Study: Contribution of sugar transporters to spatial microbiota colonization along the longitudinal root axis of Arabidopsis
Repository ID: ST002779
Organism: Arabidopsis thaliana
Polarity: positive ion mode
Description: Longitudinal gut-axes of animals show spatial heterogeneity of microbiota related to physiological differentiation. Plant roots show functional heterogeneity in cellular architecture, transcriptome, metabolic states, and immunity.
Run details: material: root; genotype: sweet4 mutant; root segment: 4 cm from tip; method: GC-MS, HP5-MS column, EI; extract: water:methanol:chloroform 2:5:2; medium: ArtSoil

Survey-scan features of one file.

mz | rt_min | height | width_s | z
191.0 | 9.42 | 1.8e3 | 2 | -
221.1 | 9.45 | 1.1e4 | 1 | 1
281.0 | 9.45 | 7.0e3 | 2 | 1
355.1 | 9.45 | 5.0e3 | 2 | 1
267.0 | 9.45 | 4.9e3 | 2 | -
443.2 | 9.45 | 4.1e3 | 2 | 1
267.9 | 9.46 | 2.0e3 | 2 | -
217.1 | 9.46 | 4.7e3 | 1 | 1
213.0 | 9.46 | 2.1e3 | 1 | 1
225.1 | 9.48 | 1.9e3 | 2 | 1
132.0 | 9.51 | 1.1e4 | 2 | -
171.1 | 9.51 | 3.0e3 | 2 | -
159.0 | 9.51 | 2.3e3 | 1 | -
119.0 | 9.51 | 2.2e3 | 2 | -
110.1 | 9.51 | 1.6e4 | 2 | -
95.1 | 9.51 | 1.6e4 | 1 | -
70.1 | 9.51 | 1.5e4 | 1 | -
81.1 | 9.51 | 8.0e3 | 2 | -
67.0 | 9.51 | 7.5e3 | 2 | -
68.1 | 9.51 | 2.8e3 | 1 | -
61.0 | 9.51 | 2.4e3 | 2 | -
187.1 | 9.51 | 2.3e3 | 2 | -
82.1 | 9.51 | 1.3e4 | 1 | -
157.1 | 9.51 | 6.5e3 | 2 | -
86.1 | 9.51 | 5.1e3 | 2 | -
153.1 | 9.51 | 2.2e3 | 1 | -
141.1 | 9.51 | 1.8e3 | 2 | -
172.1 | 9.51 | 1.7e3 | 2 | -
240.0 | 9.53 | 2.6e3 | 2 | -
256.1 | 9.55 | 4.8e3 | 2 | -
255.0 | 9.55 | 2.6e3 | 2 | -
240.1 | 9.59 | 2.9e3 | 1 | -
225.0 | 9.59 | 2.3e3 | 1 | -
151.0 | 9.59 | 2.3e3 | 2 | -
119.0 | 9.60 | 8.3e3 | 2 | 1
91.0 | 9.60 | 3.9e3 | 2 | -
150.0 | 9.60 | 2.7e3 | 2 | -
189.1 | 9.60 | 1.6e4 | 1 | -
116.0 | 9.60 | 1.6e4 | 1 | -
133.0 | 9.60 | 1.6e4 | 2 | -
216.1 | 9.60 | 1.3e4 | 1 | -
117.0 | 9.60 | 1.1e4 | 2 | -
132.0 | 9.60 | 9.8e3 | 2 | -
193.1 | 9.60 | 9.8e3 | 2 | 1
101.1 | 9.60 | 9.1e3 | 1 | -
190.0 | 9.60 | 6.5e3 | 1 | -
115.0 | 9.60 | 6.0e3 | 2 | -
221.1 | 9.60 | 5.6e3 | 1 | 1
191.0 | 9.60 | 4.0e3 | 2 | -
70.0 | 9.60 | 3.4e3 | 2 | -
89.0 | 9.60 | 2.8e3 | 2 | -
208.0 | 9.60 | 2.7e3 | 2 | -
158.0 | 9.60 | 2.1e3 | 2 | -
61.0 | 9.60 | 2.1e3 | 2 | -
114.1 | 9.60 | 9.2e3 | 1 | -
103.0 | 9.60 | 8.3e3 | 2 | -
174.0 | 9.60 | 4.5e3 | 2 | -
102.0 | 9.60 | 4.4e3 | 2 | -
163.0 | 9.60 | 3.4e3 | 1 | -
172.0 | 9.60 | 3.1e3 | 2 | -
86.0 | 9.60 | 2.9e3 | 2 | -
85.0 | 9.60 | 2.8e3 | 2 | -
173.1 | 9.60 | 2.5e3 | 1 | -
144.0 | 9.60 | 2.4e3 | 2 | -
185.0 | 9.61 | 2.1e3 | 2 | -
281.0 | 9.64 | 2.0e3 | 2 | -
84.1 | 9.64 | 1.7e3 | 2 | -
221.0 | 9.64 | 4.0e3 | 1 | 1
230.1 | 9.64 | 3.0e3 | 2 | -
255.0 | 9.65 | 2.3e3 | 2 | -
144.0 | 9.65 | 1.7e3 | 1 | -
129.0 | 9.67 | 2.6e3 | 2 | -
179.0 | 9.71 | 1.9e3 | 2 | -
243.1 | 9.71 | 2.3e3 | 2 | 1
100.0 | 9.72 | 3.3e3 | 2 | -
202.0 | 9.72 | 2.8e3 | 2 | -
102.0 | 9.72 | 1.9e3 | 2 | -
247.0 | 9.76 | 2.2e3 | 1 | 1
198.0 | 9.77 | 3.1e3 | 1 | -
136.0 | 9.79 | 1.9e3 | 2 | -
240.1 | 9.80 | 4.0e3 | 2 | 1
266.9 | 9.81 | 1.8e3 | 2 | -
281.0 | 9.81 | 2.6e3 | 2 | 1
355.0 | 9.81 | 1.8e3 | 2 | -
221.1 | 9.81 | 5.5e3 | 2 | -
306.1 | 9.82 | 6.7e3 | 1 | -
143.0 | 9.82 | 5.9e3 | 2 | -
233.1 | 9.82 | 4.3e3 | 1 | -
116.0 | 9.82 | 2.8e3 | 2 | -
307.1 | 9.82 | 2.5e3 | 1 | -
234.1 | 9.82 | 4.3e3 | 2 | 1
245.0 | 9.82 | 1.7e3 | 1 | 1
95.0 | 9.82 | 1.8e3 | 2 | -
111.1 | 9.83 | 4.3e3 | 2 | -
219.1 | 9.83 | 2.6e3 | 1 | -
145.1 | 9.83 | 1.2e4 | 2 | -
303.1 | 9.83 | 1.8e3 | 2 | 1
217.1 | 9.87 | 2.9e3 | 2 | -
171.0 | 9.88 | 5.7e3 | 2 | -
230.1 | 9.89 | 5.6e3 | 2 | -
115.0 | 9.89 | 4.8e3 | 2 | -
160.0 | 9.89 | 2.6e3 | 2 | -
144.0 | 9.89 | 1.8e3 | 2 | -
203.1 | 9.90 | 1.6e4 | 1 | -
202.1 | 9.90 | 1.6e4 | 1 | -
320.1 | 9.90 | 1.2e4 | 1 | 1
132.0 | 9.90 | 9.4e3 | 2 | -
102.0 | 9.90 | 7.7e3 | 2 | -
103.0 | 9.90 | 6.7e3 | 2 | -
114.1 | 9.90 | 6.7e3 | 1 | -
204.1 | 9.90 | 6.0e3 | 2 | -
191.0 | 9.90 | 4.7e3 | 2 | -
174.0 | 9.90 | 3.2e3 | 2 | -
159.0 | 9.90 | 2.9e3 | 2 | -
158.0 | 9.90 | 2.8e3 | 2 | -
231.1 | 9.90 | 2.4e3 | 2 | -
188.0 | 9.90 | 2.4e3 | 2 | -
205.0 | 9.90 | 2.3e3 | 2 | -
133.0 | 9.90 | 1.3e4 | 2 | -
86.0 | 9.90 | 4.7e3 | 2 | -
186.1 | 9.90 | 4.1e3 | 2 | 1
84.0 | 9.90 | 3.9e3 | 2 | -
172.0 | 9.90 | 3.7e3 | 2 | -
216.1 | 9.90 | 2.2e3 | 2 | -
112.0 | 9.90 | 2.2e3 | 2 | -
163.0 | 9.90 | 2.0e3 | 2 | -
276.1 | 9.90 | 1.9e3 | 1 | 1
98.0 | 9.90 | 3.2e3 | 2 | -
88.0 | 9.90 | 2.1e3 | 3 | -
85.1 | 9.91 | 1.3e4 | 2 | -
87.0 | 9.91 | 6.8e3 | 2 | -
83.1 | 9.91 | 4.6e3 | 2 | -
70.0 | 9.91 | 4.4e3 | 2 | -
99.1 | 9.91 | 4.2e3 | 2 | -
173.0 | 9.91 | 2.2e3 | 2 | -
89.0 | 9.91 | 4.6e3 | 2 | -
97.0 | 9.91 | 3.6e3 | 2 | -
113.0 | 9.91 | 3.3e3 | 2 | -
157.0 | 9.91 | 2.9e3 | 2 | -
154.0 | 9.91 | 2.6e3 | 2 | -
198.2 | 9.91 | 2.4e3 | 2 | -
228.1 | 9.91 | 6.0e3 | 1 | 1
270.1 | 9.91 | 2.5e3 | 1 | 1
142.1 | 9.93 | 3.3e3 | 2 | -
174.0 | 9.95 | 2.7e3 | 1 | -
96.0 | 9.96 | 2.2e3 | 2 | -
337.1 | 9.98 | 4.1e3 | 1 | 1
156.1 | 9.98 | 2.9e3 | 2 | -
238.0 | 9.98 | 2.2e3 | 1 | -
181.1 | 9.99 | 3.1e3 | 2 | -
153.0 | 9.99 | 2.6e3 | 2 | -
283.1 | 9.99 | 6.7e3 | 2 | 1
158.0 | 9.99 | 3.3e3 | 1 | -
157.0 | 9.99 | 2.0e3 | 2 | -
339.0 | 9.99 | 1.9e3 | 2 | 1
443.2 | 9.99 | 5.9e3 | 1 | 1
207.0 | 9.99 | 4.6e3 | 2 | 1
191.0 | 9.99 | 4.4e3 | 2 | -
261.1 | 9.99 | 4.0e3 | 1 | 1
205.0 | 9.99 | 2.3e3 | 2 | -
355.1 | 9.99 | 1.1e4 | 1 | 1
267.0 | 9.99 | 1.1e4 | 1 | 1
445.1 | 9.99 | 2.0e3 | 1 | 1
239.1 | 10.00 | 4.4e3 | 2 | -
254.1 | 10.00 | 3.3e3 | 2 | -
146.1 | 10.01 | 4.1e3 | 2 | -
305.1 | 10.01 | 2.3e3 | 1 | 1
114.1 | 10.03 | 7.3e3 | 2 | -
128.1 | 10.03 | 5.5e3 | 2 | -
145.1 | 10.03 | 1.3e4 | 1 | -
72.1 | 10.03 | 1.3e4 | 2 | -
111.1 | 10.03 | 5.6e3 | 2 | -
143.1 | 10.03 | 5.5e3 | 2 | -
255.0 | 10.03 | 2.5e3 | 1 | 1
185.0 | 10.03 | 2.1e3 | 3 | -
95.0 | 10.03 | 2.1e3 | 2 | -
303.1 | 10.04 | 2.3e3 | 1 | 1
219.1 | 10.04 | 2.2e3 | 2 | -
243.1 | 10.05 | 4.6e3 | 1 | 1
100.0 | 10.05 | 3.8e3 | 2 | -
224.0 | 10.05 | 1.8e3 | 1 | -
181.1 | 10.06 | 3.0e3 | 1 | 1
139.0 | 10.06 | 2.8e3 | 2 | -
156.0 | 10.06 | 1.8e3 | 2 | -
220.1 | 10.07 | 1.1e4 | 2 | 1
154.1 | 10.07 | 3.5e3 | 2 | -
102.0 | 10.07 | 3.1e3 | 2 | -
275.1 | 10.07 | 2.2e3 | 1 | -
129.0 | 10.08 | 7.0e3 | 2 | -
159.1 | 10.08 | 3.3e3 | 2 | -
83.0 | 10.08 | 2.2e3 | 2 | -
66.8 | 10.08 | 1.8e3 | 2 | -
125.0 | 10.08 | 1.8e3 | 2 | -
141.0 | 10.08 | 3.7e3 | 2 | -
104.0 | 10.08 | 2.7e3 | 2 | -
97.0 | 10.08 | 2.6e3 | 2 | -
204.0 | 10.09 | 2.1e3 | 2 | -
217.0 | 10.09 | 2.3e3 | 2 | -
146.0 | 10.11 | 1.9e3 | 2 | -
174.0 | 10.12 | 1.7e3 | 2 | -
